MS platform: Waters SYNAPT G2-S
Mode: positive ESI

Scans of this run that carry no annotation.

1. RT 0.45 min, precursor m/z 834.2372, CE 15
{"masses": [221.0850, 267.0003, 281.0511, 282.0520, 322.6593, 341.0154, 355.0654, 355.0717, 356.0710, 357.0692],
 "heights": [60.45, 44.43, 100.00, 53.32, 50.24, 54.59, 59.52, 68.21, 79.59, 53.96]}

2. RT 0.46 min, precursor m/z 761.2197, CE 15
{"masses": [147.0663, 221.0831, 281.0490, 281.0568, 282.0529, 283.0479, 341.0172, 342.0172, 343.0128, 431.0848],
 "heights": [62.79, 33.86, 100.00, 46.09, 68.51, 92.43, 52.59, 48.39, 62.35, 39.14]}

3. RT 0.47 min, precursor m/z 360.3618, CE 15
{"masses": [105.0319, 242.1588, 245.2173, 256.2343, 268.2982, 268.9705, 269.2968, 269.3028, 270.3047, 360.3594],
 "heights": [7.48, 8.40, 6.48, 10.68, 50.68, 16.28, 14.29, 14.79, 6.16, 100.00]}

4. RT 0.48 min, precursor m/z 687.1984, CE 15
{"masses": [221.0846, 268.9977, 341.0158, 342.0152, 343.0164, 344.0169, 357.0678, 430.0888, 431.0795, 431.0887],
 "heights": [100.00, 41.87, 57.13, 47.29, 87.01, 53.37, 42.04, 45.26, 48.14, 37.06]}

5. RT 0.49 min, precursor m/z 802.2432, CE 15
{"masses": [149.0458, 201.1610, 426.0713, 446.3845, 574.6868, 591.3657, 666.8942, 675.0520, 690.7807, 715.3602],
 "heights": [52.10, 70.85, 75.00, 54.15, 54.15, 66.65, 58.35, 58.35, 68.75, 100.00]}

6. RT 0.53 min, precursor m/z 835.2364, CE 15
{"masses": [208.0332, 221.0871, 223.0820, 281.0508, 283.0469, 341.0191, 343.0146, 355.0694, 356.0726, 357.0651],
 "heights": [28.47, 40.16, 30.47, 100.00, 77.15, 32.01, 42.24, 93.70, 65.14, 98.24]}

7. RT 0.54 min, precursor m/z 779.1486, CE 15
{"masses": [358.1181, 482.6683, 506.9203, 509.4516, 647.1474, 658.7650, 746.1961, 753.8959, 776.5790, 779.1512],
 "heights": [8.41, 10.39, 9.65, 13.11, 16.82, 11.38, 11.13, 14.84, 8.91, 100.00]}

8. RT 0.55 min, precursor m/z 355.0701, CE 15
{"masses": [171.0090, 262.9316, 266.9972, 267.9962, 281.3423, 326.9887, 328.7985, 335.1557, 338.3358, 339.1833],
 "heights": [72.71, 77.29, 93.16, 97.56, 84.08, 73.73, 100.00, 77.29, 81.84, 72.07]}

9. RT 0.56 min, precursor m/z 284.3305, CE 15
{"masses": [176.1209, 191.9692, 197.9808, 222.9358, 241.1677, 251.2988, 252.9576, 252.9635, 269.3059, 284.3308],
 "heights": [6.12, 6.12, 5.38, 13.73, 8.53, 6.49, 12.01, 8.76, 5.94, 100.00]}

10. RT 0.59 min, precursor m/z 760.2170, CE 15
{"masses": [147.0665, 281.0508, 282.0518, 283.0477, 326.9682, 341.0156, 341.0225, 342.0162, 343.0149, 415.0361],
 "heights": [37.82, 100.00, 74.85, 30.79, 26.66, 38.45, 29.27, 38.28, 27.34, 30.35]}

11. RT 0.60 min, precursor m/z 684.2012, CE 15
{"masses": [207.0327, 221.0838, 267.0009, 281.0515, 341.0173, 342.0207, 343.0150, 355.0685, 429.0860, 430.0912],
 "heights": [35.72, 35.30, 23.62, 30.13, 100.00, 23.40, 23.44, 34.38, 31.08, 26.22]}

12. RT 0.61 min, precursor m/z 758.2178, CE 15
{"masses": [147.0666, 207.0320, 221.0843, 281.0503, 282.0511, 326.9670, 341.0173, 342.0186, 355.0680, 415.0355],
 "heights": [24.29, 19.80, 31.69, 100.00, 35.69, 18.43, 53.86, 19.40, 17.13, 22.84]}

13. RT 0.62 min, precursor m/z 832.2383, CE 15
{"masses": [147.0662, 221.0848, 267.0002, 281.0506, 282.0515, 341.0159, 355.0686, 356.0703, 357.0673, 832.2420],
 "heights": [14.97, 40.14, 24.62, 63.57, 21.89, 22.84, 100.00, 35.99, 14.37, 15.65]}

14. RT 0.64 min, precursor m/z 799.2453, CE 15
{"masses": [205.7811, 357.9612, 380.1812, 381.2544, 491.0468, 514.3311, 521.7086, 736.9512, 753.8903, 761.8511],
 "heights": [91.26, 79.98, 91.26, 92.48, 78.76, 100.00, 85.01, 82.52, 81.25, 76.27]}

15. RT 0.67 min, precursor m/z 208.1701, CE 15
{"masses": [162.0898, 163.0960, 165.1165, 176.1084, 177.1133, 178.1235, 192.1388, 193.1449, 194.1510, 208.1700],
 "heights": [24.78, 11.50, 8.08, 17.21, 5.61, 29.61, 97.27, 59.57, 8.94, 100.00]}

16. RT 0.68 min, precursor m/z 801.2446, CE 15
{"masses": [160.9053, 283.2707, 296.2925, 510.4054, 519.4161, 580.3842, 595.0342, 662.8815, 757.5905, 782.7380],
 "heights": [41.19, 91.16, 100.00, 38.23, 52.93, 47.07, 38.23, 54.39, 38.23, 47.07]}

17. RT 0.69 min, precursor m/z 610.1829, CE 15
{"masses": [147.0660, 221.0827, 221.0877, 222.0853, 267.0017, 281.0513, 355.0685, 356.0686, 357.0685, 400.9791],
 "heights": [24.80, 45.12, 18.99, 12.12, 68.60, 51.81, 100.00, 19.13, 14.14, 15.75]}

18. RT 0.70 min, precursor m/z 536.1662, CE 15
{"masses": [147.0655, 208.0356, 266.9955, 281.0491, 281.0561, 282.0511, 282.0567, 326.9666, 344.9780, 415.0345],
 "heights": [28.44, 24.89, 20.59, 100.00, 30.83, 21.57, 18.57, 59.57, 18.10, 65.28]}

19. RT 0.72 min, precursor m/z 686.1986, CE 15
{"masses": [207.0330, 221.0847, 341.0174, 342.0162, 343.0150, 355.0714, 356.0692, 388.9198, 430.0868, 431.0842],
 "heights": [46.41, 47.58, 83.64, 71.92, 62.35, 42.87, 39.92, 100.00, 40.60, 51.90]}

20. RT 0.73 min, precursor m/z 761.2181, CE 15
{"masses": [147.0671, 222.0844, 223.0811, 266.9976, 281.0503, 282.0518, 283.0458, 341.0169, 343.0172, 761.2173],
 "heights": [31.69, 20.15, 19.89, 27.29, 100.00, 79.10, 35.03, 47.24, 31.88, 20.26]}

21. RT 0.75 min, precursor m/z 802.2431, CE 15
{"masses": [171.1661, 208.9837, 290.1081, 328.9584, 345.4016, 430.3118, 622.7609, 646.5696, 742.5138, 778.6429],
 "heights": [14.62, 100.00, 16.21, 17.79, 17.79, 21.34, 19.37, 19.76, 16.21, 18.97]}

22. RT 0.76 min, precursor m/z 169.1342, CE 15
{"masses": [108.0807, 153.0880, 169.1314],
 "heights": [100.00, 42.11, 73.68]}

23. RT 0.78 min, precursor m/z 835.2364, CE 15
{"masses": [221.0847, 223.0832, 281.0492, 283.0492, 341.0207, 355.0688, 356.0682, 357.0624, 358.0661, 393.1679],
 "heights": [99.46, 46.19, 100.00, 45.53, 49.83, 85.99, 49.58, 76.76, 84.28, 36.91]}

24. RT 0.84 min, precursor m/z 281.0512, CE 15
{"masses": [178.9666, 202.9998, 224.1375, 248.9887, 250.9666, 250.9774, 266.9951, 267.0033, 267.0174, 268.9742],
 "heights": [33.25, 42.24, 46.73, 33.25, 92.53, 41.33, 100.00, 37.48, 43.14, 35.03]}

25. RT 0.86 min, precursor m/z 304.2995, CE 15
{"masses": [170.9431, 212.2371, 212.2415, 213.2464, 222.9539, 223.1404, 234.2780, 248.1612, 268.1252, 304.2983],
 "heights": [14.33, 76.42, 35.84, 10.49, 15.04, 12.94, 8.04, 6.99, 11.36, 100.00]}

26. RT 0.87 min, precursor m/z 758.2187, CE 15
{"masses": [147.0665, 207.0336, 221.0849, 281.0506, 282.0513, 341.0177, 342.0172, 355.0698, 429.0879, 503.1055],
 "heights": [24.18, 13.67, 28.08, 100.00, 31.45, 39.28, 12.59, 20.90, 16.03, 12.52]}

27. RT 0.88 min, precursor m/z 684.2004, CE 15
{"masses": [147.0668, 207.0339, 221.0832, 266.9990, 281.0507, 341.0166, 342.0186, 343.0149, 355.0703, 429.0863],
 "heights": [23.63, 25.83, 41.38, 25.44, 20.70, 100.00, 33.25, 31.49, 42.53, 47.19]}

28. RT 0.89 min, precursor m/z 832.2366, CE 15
{"masses": [207.0328, 221.0840, 266.9984, 281.0499, 341.0176, 355.0695, 356.0686, 357.0686, 400.9843, 832.2418],
 "heights": [25.02, 44.97, 25.12, 54.88, 25.02, 100.00, 33.86, 13.21, 15.58, 24.90]}

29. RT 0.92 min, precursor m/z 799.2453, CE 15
{"masses": [140.1654, 175.1586, 255.9745, 293.0949, 315.9784, 439.8989, 455.3058, 455.9260, 579.7726, 587.5554],
 "heights": [64.65, 94.97, 66.65, 69.68, 77.78, 59.62, 56.54, 100.00, 71.73, 82.81]}

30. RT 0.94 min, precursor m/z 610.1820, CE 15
{"masses": [147.0642, 221.0829, 266.9979, 281.0492, 281.0557, 355.0698, 356.0724, 357.0576, 357.0717, 400.9814],
 "heights": [14.48, 40.01, 65.82, 27.12, 15.65, 100.00, 16.67, 11.80, 13.01, 23.29]}

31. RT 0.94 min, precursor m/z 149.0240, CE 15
{"masses": [122.0634, 127.0532, 143.4467],
 "heights": [99.07, 100.00, 88.23]}

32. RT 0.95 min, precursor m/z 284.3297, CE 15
{"masses": [115.0502, 127.0266, 177.1506, 206.0170, 210.8500, 212.1023, 226.1204, 240.9514, 267.0003, 284.3273],
 "heights": [9.09, 7.48, 9.62, 14.16, 7.48, 9.35, 7.48, 10.42, 10.42, 100.00]}

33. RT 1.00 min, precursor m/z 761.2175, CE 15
{"masses": [147.0660, 221.0861, 222.0856, 281.0504, 282.0527, 283.0497, 341.0139, 342.0179, 343.0177, 431.0854],
 "heights": [39.82, 32.96, 28.42, 100.00, 41.43, 45.73, 34.84, 38.45, 38.31, 27.76]}

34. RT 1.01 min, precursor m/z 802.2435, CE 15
{"masses": [121.1004, 522.0336, 522.5513, 561.2476, 596.4287, 618.2674, 639.7976, 700.5920, 723.5983, 796.8711],
 "heights": [54.69, 60.94, 71.88, 70.31, 57.81, 68.75, 54.69, 100.00, 56.25, 70.31]}

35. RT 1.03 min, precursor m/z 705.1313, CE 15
{"masses": [214.1411, 225.1289, 253.2257, 343.0159, 419.3167, 476.1876, 595.2144, 633.1942, 667.5551, 705.1279],
 "heights": [9.69, 9.96, 9.69, 8.86, 9.96, 13.01, 9.13, 11.62, 14.67, 100.00]}

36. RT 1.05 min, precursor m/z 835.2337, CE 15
{"masses": [147.0683, 221.0879, 267.0000, 281.0492, 283.0469, 341.0190, 355.0688, 356.0721, 357.0685, 835.2410],
 "heights": [43.51, 36.23, 36.74, 80.37, 31.96, 39.97, 68.80, 93.80, 100.00, 54.20]}

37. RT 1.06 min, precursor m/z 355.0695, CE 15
{"masses": [164.1057, 178.9648, 197.0566, 250.9641, 266.9997, 267.0076, 268.9932, 282.0508, 312.2905, 324.9879],
 "heights": [100.00, 34.33, 32.08, 31.35, 91.16, 28.22, 45.51, 27.61, 31.35, 55.22]}

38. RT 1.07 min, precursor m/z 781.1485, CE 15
{"masses": [222.9061, 311.2968, 318.1357, 509.4559, 524.4800, 657.7073, 706.0637, 725.0105, 774.8966, 781.1519],
 "heights": [13.81, 11.16, 14.69, 14.10, 18.21, 19.68, 12.34, 12.04, 11.46, 100.00]}

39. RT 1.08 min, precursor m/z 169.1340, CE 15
{"masses": [118.0667, 155.0820],
 "heights": [100.00, 62.53]}

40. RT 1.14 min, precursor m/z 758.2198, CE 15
{"masses": [147.0658, 207.0318, 221.0824, 281.0512, 282.0498, 326.9653, 341.0182, 355.0694, 415.0367, 429.0860],
 "heights": [26.05, 16.98, 15.56, 100.00, 22.75, 15.27, 38.23, 19.10, 14.34, 19.89]}

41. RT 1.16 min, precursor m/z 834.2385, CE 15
{"masses": [221.0850, 222.0851, 223.0837, 266.9990, 281.0500, 282.0511, 283.0498, 355.0716, 356.0698, 357.0654],
 "heights": [39.14, 20.61, 19.85, 32.64, 75.24, 29.83, 25.17, 100.00, 66.60, 43.36]}

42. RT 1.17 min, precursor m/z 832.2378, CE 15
{"masses": [147.0662, 221.0851, 266.9991, 281.0505, 282.0509, 326.9649, 341.0190, 355.0696, 356.0707, 357.0646],
 "heights": [18.95, 40.01, 27.76, 62.94, 16.10, 17.11, 15.64, 100.00, 29.05, 16.88]}

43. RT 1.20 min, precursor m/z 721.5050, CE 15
{"masses": [119.0852, 123.1186, 313.2793, 385.2362, 439.2031, 440.2139, 453.3213, 485.8348, 602.5256, 721.5040],
 "heights": [5.20, 5.48, 5.21, 5.77, 8.00, 8.87, 5.34, 5.48, 8.12, 100.00]}

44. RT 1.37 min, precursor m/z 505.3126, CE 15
{"masses": [505.3121],
 "heights": [100.00]}

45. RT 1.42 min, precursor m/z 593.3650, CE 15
{"masses": [593.3224, 593.3644],
 "heights": [0.66, 100.00]}

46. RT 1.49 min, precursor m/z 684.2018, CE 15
{"masses": [147.0654, 207.0317, 221.0826, 221.0877, 281.0509, 341.0169, 342.0175, 355.0706, 429.0895, 430.0851],
 "heights": [21.58, 16.22, 28.32, 27.76, 17.63, 100.00, 23.79, 31.30, 54.88, 20.46]}

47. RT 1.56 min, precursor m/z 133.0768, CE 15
{"masses": [104.0494, 105.0715, 118.0535, 128.0163, 131.0591, 131.0656, 133.0762],
 "heights": [3.12, 2.63, 6.58, 2.47, 12.60, 2.76, 100.00]}

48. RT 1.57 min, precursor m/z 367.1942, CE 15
{"masses": [159.0469, 307.2607, 309.2790, 310.2792, 311.2908, 325.1991, 325.3298, 326.9610, 326.9707, 367.1993],
 "heights": [4.82, 14.61, 100.00, 29.35, 7.20, 7.20, 4.48, 6.90, 6.26, 9.93]}

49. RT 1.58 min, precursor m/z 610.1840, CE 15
{"masses": [147.0665, 221.0863, 265.0209, 266.9988, 267.9998, 281.0520, 355.0692, 356.0675, 357.0671, 400.9844],
 "heights": [23.93, 50.15, 17.75, 74.37, 25.83, 51.66, 100.00, 36.38, 40.38, 22.09]}

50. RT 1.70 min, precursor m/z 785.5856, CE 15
{"masses": [125.0006, 184.0742, 185.0771, 785.5856],
 "heights": [5.98, 100.00, 6.68, 6.92]}

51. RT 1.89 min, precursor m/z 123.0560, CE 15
{"masses": [103.1382, 105.1252, 105.8867, 106.0292, 110.9594, 111.9863, 112.9210, 114.8471, 115.0337, 123.0555],
 "heights": [2.73, 2.27, 1.93, 2.16, 1.70, 6.14, 3.07, 2.61, 2.73, 100.00]}

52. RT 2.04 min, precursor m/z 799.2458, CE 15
{"masses": [180.9111, 184.0738, 355.0702, 540.8401, 557.9300, 617.4517, 739.4557, 740.4686, 743.4625, 771.9071],
 "heights": [15.70, 100.00, 11.16, 10.78, 9.08, 11.91, 36.18, 13.89, 9.45, 13.81]}

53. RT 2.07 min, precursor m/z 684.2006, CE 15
{"masses": [207.0316, 221.0844, 266.9982, 281.0518, 341.0168, 342.0199, 355.0728, 429.0886, 430.0878, 684.1966],
 "heights": [40.65, 39.48, 32.74, 20.96, 100.00, 30.15, 26.59, 45.00, 19.43, 17.63]}

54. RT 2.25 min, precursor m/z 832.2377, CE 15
{"masses": [125.0009, 147.0659, 184.0736, 185.0768, 221.0853, 266.9978, 281.0504, 341.0182, 355.0693, 356.0700],
 "heights": [10.09, 5.00, 100.00, 6.70, 8.81, 7.85, 13.22, 5.48, 21.88, 5.08]}

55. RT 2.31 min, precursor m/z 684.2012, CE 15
{"masses": [147.0655, 207.0324, 221.0843, 266.9991, 281.0504, 341.0163, 342.0157, 355.0710, 429.0882, 430.0850],
 "heights": [14.82, 52.25, 47.05, 28.64, 29.59, 100.00, 37.79, 43.80, 52.39, 21.64]}

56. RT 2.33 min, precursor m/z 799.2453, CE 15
{"masses": [184.0741, 452.1029, 597.4933, 659.6127, 739.4449, 739.4653, 740.4603, 741.1577, 757.8278, 797.5251],
 "heights": [100.00, 10.80, 7.95, 7.65, 9.60, 26.86, 7.80, 9.90, 8.11, 14.86]}

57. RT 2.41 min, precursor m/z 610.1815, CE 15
{"masses": [221.0841, 222.0832, 266.9989, 268.9977, 281.0484, 355.0687, 356.0679, 356.0773, 400.9811, 401.9807],
 "heights": [46.31, 13.15, 66.89, 13.44, 38.33, 100.00, 21.31, 12.71, 20.13, 12.85]}

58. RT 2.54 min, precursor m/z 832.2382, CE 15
{"masses": [124.9997, 147.0676, 184.0735, 221.0835, 266.9974, 281.0497, 341.0179, 355.0690, 356.0712, 357.0665],
 "heights": [7.17, 5.07, 100.00, 12.24, 7.15, 22.64, 7.43, 34.08, 10.15, 5.64]}

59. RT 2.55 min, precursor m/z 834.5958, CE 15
{"masses": [147.0667, 184.0736, 221.0845, 281.0518, 282.0522, 342.0143, 355.0684, 356.0702, 357.0685, 834.5950],
 "heights": [10.36, 100.00, 12.39, 16.16, 14.33, 6.89, 28.27, 17.40, 11.69, 26.61]}

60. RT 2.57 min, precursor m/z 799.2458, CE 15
{"masses": [184.0743, 267.2241, 389.1659, 475.7681, 616.3771, 645.5112, 704.4295, 739.4681, 758.5740, 797.5261],
 "heights": [100.00, 14.29, 14.14, 15.93, 13.16, 10.57, 12.67, 13.54, 12.35, 9.83]}

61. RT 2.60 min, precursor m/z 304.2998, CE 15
{"masses": [120.0471, 127.0562, 164.1028, 169.1022, 212.2382, 229.1441, 262.1793, 266.0168, 277.1603, 304.2969],
 "heights": [7.12, 9.11, 9.44, 7.29, 100.00, 6.46, 32.59, 7.12, 6.79, 65.09]}

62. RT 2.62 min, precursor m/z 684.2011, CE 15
{"masses": [147.0671, 207.0328, 221.0846, 266.9986, 281.0511, 341.0178, 342.0184, 343.0171, 355.0677, 429.0890],
 "heights": [18.58, 41.09, 33.23, 39.82, 38.53, 100.00, 35.42, 18.46, 35.03, 63.33]}

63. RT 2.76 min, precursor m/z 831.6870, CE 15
{"masses": [184.0741, 185.0763, 221.0826, 266.9965, 267.0022, 281.0497, 341.0175, 355.0692, 356.0727, 429.0866],
 "heights": [100.00, 7.27, 13.17, 7.29, 8.47, 24.94, 11.60, 39.79, 11.85, 7.81]}

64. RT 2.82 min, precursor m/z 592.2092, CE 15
{"masses": [104.1076, 119.0491, 126.1659, 184.0701, 260.7643, 518.2220, 518.4654, 554.2411, 580.2653, 592.2083],
 "heights": [0.98, 1.13, 0.84, 1.74, 0.96, 0.90, 0.84, 1.15, 0.88, 100.00]}

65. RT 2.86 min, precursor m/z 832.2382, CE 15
{"masses": [184.0733, 207.0343, 221.0838, 266.9983, 281.0460, 281.0539, 355.0695, 356.0679, 357.0674, 832.2371],
 "heights": [100.00, 10.44, 26.49, 32.28, 19.87, 27.71, 80.81, 13.44, 13.34, 9.73]}

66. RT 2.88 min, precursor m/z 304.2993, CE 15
{"masses": [150.0566, 184.1177, 192.1026, 212.2355, 213.2464, 247.2178, 262.1778, 263.1812, 267.0192, 304.2975],
 "heights": [7.09, 10.06, 8.66, 98.63, 11.75, 7.28, 9.22, 8.02, 7.65, 100.00]}

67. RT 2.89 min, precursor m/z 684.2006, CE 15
{"masses": [147.0658, 207.0318, 221.0850, 266.9989, 281.0505, 341.0182, 342.0163, 355.0694, 429.0877, 430.0887],
 "heights": [21.80, 53.71, 49.73, 49.41, 25.27, 100.00, 47.19, 36.28, 58.94, 18.08]}

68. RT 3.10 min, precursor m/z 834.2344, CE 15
{"masses": [184.0734, 221.0844, 222.0860, 266.9973, 281.0495, 341.0189, 342.0177, 355.0703, 356.0687, 357.0684],
 "heights": [73.49, 100.00, 27.44, 37.92, 80.13, 41.19, 35.82, 86.57, 76.81, 54.69]}

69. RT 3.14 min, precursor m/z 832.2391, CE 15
{"masses": [184.0734, 207.0315, 221.0794, 221.0875, 266.9968, 281.0499, 282.0513, 341.0168, 355.0688, 356.0715],
 "heights": [50.98, 29.00, 25.46, 36.25, 30.37, 86.77, 24.44, 23.96, 100.00, 38.43]}

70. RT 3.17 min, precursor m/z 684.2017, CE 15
{"masses": [147.0655, 207.0313, 221.0842, 266.9997, 324.9862, 341.0173, 342.0169, 355.0674, 429.0882, 430.0891],
 "heights": [21.95, 34.33, 35.21, 25.71, 16.21, 100.00, 31.98, 28.12, 55.71, 17.82]}

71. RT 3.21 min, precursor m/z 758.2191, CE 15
{"masses": [147.0664, 184.0733, 185.0765, 207.0318, 221.0837, 281.0503, 282.0506, 341.0144, 341.0221, 355.0696],
 "heights": [12.99, 100.00, 10.08, 9.82, 14.10, 48.29, 18.62, 16.16, 9.97, 10.71]}

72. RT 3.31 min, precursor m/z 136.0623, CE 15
{"masses": [110.0826, 119.0345, 120.0364, 121.0899, 136.0648],
 "heights": [9.19, 50.15, 12.12, 10.86, 100.00]}

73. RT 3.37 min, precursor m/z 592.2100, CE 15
{"masses": [184.0752, 279.1595, 387.2926, 433.1895, 435.3125, 481.1929, 536.7545, 554.2480, 587.7592, 592.2097],
 "heights": [1.78, 0.87, 0.73, 0.98, 1.54, 0.77, 0.84, 1.01, 0.84, 100.00]}

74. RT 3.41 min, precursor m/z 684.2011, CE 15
{"masses": [147.0653, 207.0327, 221.0838, 266.9990, 281.0524, 341.0168, 342.0182, 343.0133, 355.0684, 429.0867],
 "heights": [20.86, 35.55, 24.51, 32.93, 15.72, 100.00, 26.46, 17.44, 30.93, 39.82]}

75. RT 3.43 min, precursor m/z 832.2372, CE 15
{"masses": [147.0652, 184.0732, 221.0848, 266.9966, 281.0460, 281.0516, 341.0199, 355.0687, 356.0704, 415.0366],
 "heights": [22.34, 28.61, 43.46, 20.68, 23.00, 68.26, 32.20, 100.00, 29.08, 19.30]}

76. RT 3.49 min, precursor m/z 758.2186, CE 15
{"masses": [147.0657, 184.0730, 207.0327, 221.0845, 281.0510, 282.0507, 326.9647, 341.0172, 355.0647, 429.0861],
 "heights": [22.28, 81.84, 21.56, 31.98, 100.00, 23.03, 18.98, 51.90, 12.27, 17.09]}

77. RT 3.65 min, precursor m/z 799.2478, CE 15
{"masses": [107.0877, 184.0724, 223.8160, 319.2433, 493.4062, 592.1994, 666.0733, 668.6700, 772.6377, 774.6616],
 "heights": [55.91, 60.60, 84.86, 62.11, 50.00, 62.11, 57.57, 62.11, 51.51, 100.00]}

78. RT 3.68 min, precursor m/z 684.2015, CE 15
{"masses": [207.0328, 221.0838, 266.9977, 281.0521, 341.0178, 342.0174, 355.0698, 429.0797, 429.0898, 430.0906],
 "heights": [39.36, 46.22, 31.40, 26.07, 100.00, 34.28, 45.02, 17.80, 40.72, 21.25]}

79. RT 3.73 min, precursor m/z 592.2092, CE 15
{"masses": [126.0257, 163.9549, 207.9972, 225.2052, 315.1042, 459.2450, 536.2324, 542.2595, 554.2374, 592.2094],
 "heights": [1.43, 1.55, 1.46, 1.10, 1.64, 1.79, 1.58, 1.16, 1.64, 100.00]}

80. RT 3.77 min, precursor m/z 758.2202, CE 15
{"masses": [147.0666, 184.0735, 207.0321, 221.0843, 281.0515, 282.0511, 283.0483, 326.9644, 341.0179, 342.0182],
 "heights": [22.29, 65.23, 23.27, 32.67, 100.00, 28.83, 23.05, 17.11, 54.69, 19.84]}

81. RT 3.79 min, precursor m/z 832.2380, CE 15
{"masses": [147.0659, 207.0335, 221.0844, 266.9974, 281.0500, 341.0177, 355.0706, 356.0692, 400.9848, 832.2293],
 "heights": [21.80, 18.01, 59.47, 20.92, 71.92, 33.50, 100.00, 33.45, 17.54, 16.97]}

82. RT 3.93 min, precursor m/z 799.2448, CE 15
{"masses": [148.0035, 227.2025, 272.0028, 413.2731, 520.2697, 520.2779, 536.2369, 538.2795, 554.2403, 554.2521],
 "heights": [40.21, 30.86, 30.30, 28.64, 42.72, 29.81, 77.69, 78.76, 39.55, 100.00]}

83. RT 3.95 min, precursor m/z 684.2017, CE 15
{"masses": [147.0661, 207.0328, 221.0844, 266.9978, 281.0508, 341.0184, 342.0163, 343.0169, 429.0882, 430.0884],
 "heights": [21.19, 50.93, 29.39, 33.25, 25.24, 100.00, 35.06, 21.83, 49.17, 29.64]}

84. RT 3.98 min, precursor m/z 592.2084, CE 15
{"masses": [109.1046, 152.1079, 290.3209, 347.7759, 401.2506, 472.8044, 518.2181, 536.2312, 554.2484, 592.2100],
 "heights": [1.30, 0.96, 1.66, 2.37, 1.14, 1.59, 1.27, 1.02, 1.48, 100.00]}

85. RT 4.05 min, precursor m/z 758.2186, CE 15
{"masses": [147.0670, 184.0735, 221.0845, 281.0522, 282.0501, 283.0493, 341.0181, 355.0704, 415.0365, 429.0863],
 "heights": [23.91, 38.26, 25.93, 100.00, 19.06, 14.33, 49.41, 15.33, 19.78, 16.66]}

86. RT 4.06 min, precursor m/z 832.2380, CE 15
{"masses": [207.0326, 221.0850, 266.9958, 267.0018, 281.0463, 281.0519, 282.0532, 341.0191, 355.0697, 356.0695],
 "heights": [15.82, 57.52, 21.40, 18.49, 17.65, 61.08, 24.63, 19.80, 100.00, 37.23]}

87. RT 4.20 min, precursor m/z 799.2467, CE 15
{"masses": [109.0997, 148.0081, 184.0727, 414.2715, 554.2492, 555.2487, 556.2493, 576.2341, 592.2079, 681.1775],
 "heights": [35.96, 29.64, 38.48, 37.84, 64.55, 37.23, 29.64, 33.45, 100.00, 26.49]}

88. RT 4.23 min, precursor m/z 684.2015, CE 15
{"masses": [207.0337, 221.0846, 266.9998, 281.0492, 341.0173, 342.0169, 343.0142, 355.0692, 429.0875, 430.0876],
 "heights": [22.53, 48.05, 21.39, 25.46, 100.00, 33.57, 23.75, 39.01, 48.54, 26.51]}

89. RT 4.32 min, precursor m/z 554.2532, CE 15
{"masses": [162.1457, 411.2287, 429.2415, 430.2438, 500.2199, 518.2305, 518.2418, 536.2400, 537.2399, 554.2497],
 "heights": [17.96, 18.71, 66.75, 13.40, 51.51, 49.24, 14.01, 57.67, 19.87, 100.00]}

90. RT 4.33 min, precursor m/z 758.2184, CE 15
{"masses": [147.0677, 184.0735, 207.0327, 221.0849, 281.0507, 282.0513, 326.9662, 341.0181, 355.0707, 758.2204],
 "heights": [23.72, 35.99, 22.73, 31.76, 100.00, 36.13, 18.18, 45.80, 19.97, 14.17]}

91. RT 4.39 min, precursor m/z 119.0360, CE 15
{"masses": [104.7769, 117.1709],
 "heights": [40.53, 100.00]}

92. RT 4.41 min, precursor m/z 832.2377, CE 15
{"masses": [147.0662, 207.0320, 221.0849, 266.9996, 281.0511, 341.0167, 355.0706, 356.0637, 356.0714, 415.0371],
 "heights": [28.93, 23.73, 71.53, 39.36, 75.00, 24.39, 100.00, 15.37, 50.05, 14.04]}

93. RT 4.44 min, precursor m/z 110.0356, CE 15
{"masses": [109.2380],
 "heights": [100.00]}

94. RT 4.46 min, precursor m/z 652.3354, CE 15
{"masses": [126.0221, 137.0457, 138.0506, 209.1330, 319.2417, 337.2531, 338.2564, 462.2681, 463.2709, 480.2786],
 "heights": [7.03, 100.00, 8.09, 9.01, 22.88, 42.38, 9.20, 58.40, 22.02, 6.07]}

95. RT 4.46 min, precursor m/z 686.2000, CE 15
{"masses": [207.0329, 222.0861, 223.0801, 341.0191, 342.0172, 355.0695, 401.9855, 429.0879, 430.0902, 431.0861],
 "heights": [54.39, 37.62, 37.70, 85.30, 100.00, 56.05, 51.86, 59.18, 42.38, 54.15]}

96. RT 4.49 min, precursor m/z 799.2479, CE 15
{"masses": [283.1660, 451.5065, 479.9672, 524.4824, 593.5731, 602.7006, 637.5017, 642.2876, 667.1001, 710.5350],
 "heights": [24.56, 27.76, 32.37, 28.83, 34.16, 27.39, 24.19, 100.00, 24.19, 25.27]}

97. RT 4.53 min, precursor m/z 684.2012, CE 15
{"masses": [147.0653, 207.0326, 221.0857, 266.9996, 341.0174, 342.0180, 355.0738, 400.9868, 429.0885, 430.0905],
 "heights": [19.70, 20.73, 38.87, 26.64, 100.00, 33.42, 20.65, 19.38, 46.80, 28.08]}

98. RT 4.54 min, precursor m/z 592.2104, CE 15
{"masses": [335.2563, 383.6501, 474.0802, 504.6692, 548.5458, 554.2399, 564.4884, 565.2453, 572.2766, 592.2092],
 "heights": [0.94, 1.25, 1.31, 0.91, 1.06, 1.41, 0.85, 1.25, 1.46, 100.00]}

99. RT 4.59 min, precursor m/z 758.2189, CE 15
{"masses": [147.0668, 184.0732, 207.0329, 221.0846, 281.0511, 282.0520, 341.0172, 415.0334, 503.1051, 758.2192],
 "heights": [15.19, 15.81, 14.45, 24.65, 100.00, 26.03, 29.10, 14.55, 17.74, 14.29]}

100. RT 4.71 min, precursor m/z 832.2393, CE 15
{"masses": [147.0662, 207.0341, 221.0826, 221.0884, 266.9991, 281.0518, 341.0180, 355.0704, 356.0722, 357.0669],
 "heights": [25.93, 19.96, 26.27, 21.51, 37.40, 69.97, 48.58, 100.00, 22.49, 20.51]}

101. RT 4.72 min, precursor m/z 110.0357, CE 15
{"masses": [103.5530],
 "heights": [100.00]}

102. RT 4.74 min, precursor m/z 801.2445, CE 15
{"masses": [147.1171, 357.4302, 539.2735, 562.7162, 593.2191, 594.2218, 595.2025, 684.1877, 699.4970, 703.6411],
 "heights": [92.87, 80.96, 90.48, 92.87, 100.00, 88.09, 92.87, 97.61, 95.21, 85.69]}

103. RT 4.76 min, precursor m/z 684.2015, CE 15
{"masses": [147.0664, 207.0328, 221.0830, 266.9980, 341.0123, 341.0184, 342.0190, 355.0714, 429.0872, 430.0880],
 "heights": [28.37, 48.12, 40.84, 29.13, 47.85, 100.00, 52.64, 44.02, 49.61, 29.30]}

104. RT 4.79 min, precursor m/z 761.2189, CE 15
{"masses": [184.0725, 207.0335, 221.0841, 281.0525, 282.0508, 283.0460, 283.0522, 328.9624, 355.0702, 417.0381],
 "heights": [30.91, 44.19, 31.25, 65.87, 100.00, 78.81, 48.97, 42.65, 31.69, 29.57]}

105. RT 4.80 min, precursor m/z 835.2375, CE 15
{"masses": [207.0319, 221.0849, 222.0841, 223.0795, 281.0492, 281.0566, 282.0524, 343.0128, 355.0691, 356.0746],
 "heights": [39.11, 55.81, 48.24, 54.59, 46.78, 58.40, 100.00, 43.99, 64.75, 40.43]}

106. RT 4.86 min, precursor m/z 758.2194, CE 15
{"masses": [147.0659, 207.0320, 221.0848, 281.0508, 282.0527, 326.9659, 341.0171, 415.0352, 429.0848, 503.1075],
 "heights": [20.52, 21.55, 30.98, 100.00, 25.85, 18.30, 44.09, 16.88, 17.74, 17.59]}

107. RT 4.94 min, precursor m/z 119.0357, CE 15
{"masses": [102.0926],
 "heights": [100.00]}

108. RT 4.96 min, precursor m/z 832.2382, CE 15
{"masses": [147.0659, 207.0341, 221.0842, 266.9993, 281.0506, 282.0511, 341.0155, 355.0701, 356.0692, 832.2340],
 "heights": [17.52, 13.56, 46.24, 29.76, 65.87, 11.94, 20.85, 100.00, 40.06, 12.34]}

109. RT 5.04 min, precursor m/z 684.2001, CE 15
{"masses": [147.0662, 207.0313, 221.0848, 266.9988, 281.0493, 341.0171, 342.0172, 355.0689, 429.0866, 430.0902],
 "heights": [26.25, 41.55, 41.75, 37.23, 23.78, 100.00, 36.04, 44.51, 58.40, 27.39]}

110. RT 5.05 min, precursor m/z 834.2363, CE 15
{"masses": [221.0849, 267.0000, 281.0502, 282.0516, 283.0518, 341.0177, 355.0682, 356.0697, 357.0680, 834.2327],
 "heights": [57.81, 40.11, 77.88, 38.45, 26.83, 33.30, 100.00, 50.34, 67.09, 38.84]}

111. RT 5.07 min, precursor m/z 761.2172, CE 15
{"masses": [147.0649, 221.0850, 281.0508, 282.0507, 283.0478, 342.0162, 343.0151, 357.0700, 503.5380, 504.2468],
 "heights": [32.76, 38.92, 93.51, 48.58, 66.65, 38.84, 34.01, 28.15, 100.00, 60.25]}

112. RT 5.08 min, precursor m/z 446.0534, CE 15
{"masses": [121.0994, 143.0865, 149.0243, 154.0726, 163.0603, 230.0905, 237.1680, 328.9630, 408.6788, 414.1063],
 "heights": [54.83, 62.89, 62.89, 67.72, 51.61, 43.55, 48.39, 62.89, 100.00, 77.44]}

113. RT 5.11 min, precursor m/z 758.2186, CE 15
{"masses": [147.0654, 221.0848, 281.0507, 282.0510, 326.9651, 341.0163, 342.0163, 355.0685, 429.0869, 758.2174],
 "heights": [23.27, 26.27, 100.00, 23.56, 14.48, 39.11, 14.59, 16.15, 13.59, 13.62]}

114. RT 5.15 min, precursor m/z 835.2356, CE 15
{"masses": [221.0848, 266.9988, 268.9966, 281.0490, 282.0501, 283.0456, 342.0157, 355.0695, 356.0701, 357.0657],
 "heights": [54.69, 22.30, 20.24, 64.06, 21.96, 30.71, 20.45, 100.00, 65.72, 74.56]}

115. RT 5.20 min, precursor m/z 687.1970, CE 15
{"masses": [207.0320, 221.0831, 267.0000, 268.9952, 342.0183, 343.0148, 429.0841, 431.0888, 432.0879, 612.5568],
 "heights": [50.78, 52.25, 42.09, 53.32, 69.34, 100.00, 50.73, 48.80, 41.65, 40.09]}

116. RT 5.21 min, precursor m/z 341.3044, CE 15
{"masses": [185.1301, 196.1161, 240.2294, 296.2932, 296.9228, 324.9864, 325.9899, 326.9646, 326.9728, 326.9796],
 "heights": [24.38, 28.66, 28.66, 29.64, 37.99, 34.11, 29.39, 100.00, 50.15, 34.79]}

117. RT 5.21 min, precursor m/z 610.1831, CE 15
{"masses": [147.0664, 207.0317, 221.0851, 266.9977, 267.9990, 281.0477, 355.0696, 356.0740, 357.0638, 400.9847],
 "heights": [24.15, 11.00, 29.22, 33.76, 13.21, 19.86, 100.00, 16.26, 19.37, 15.45]}

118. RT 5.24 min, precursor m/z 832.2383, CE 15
{"masses": [147.0664, 207.0321, 221.0846, 266.9999, 281.0506, 282.0536, 341.0148, 355.0690, 356.0695, 357.0661],
 "heights": [14.62, 17.30, 38.99, 30.71, 59.33, 11.67, 24.65, 100.00, 33.06, 12.37]}
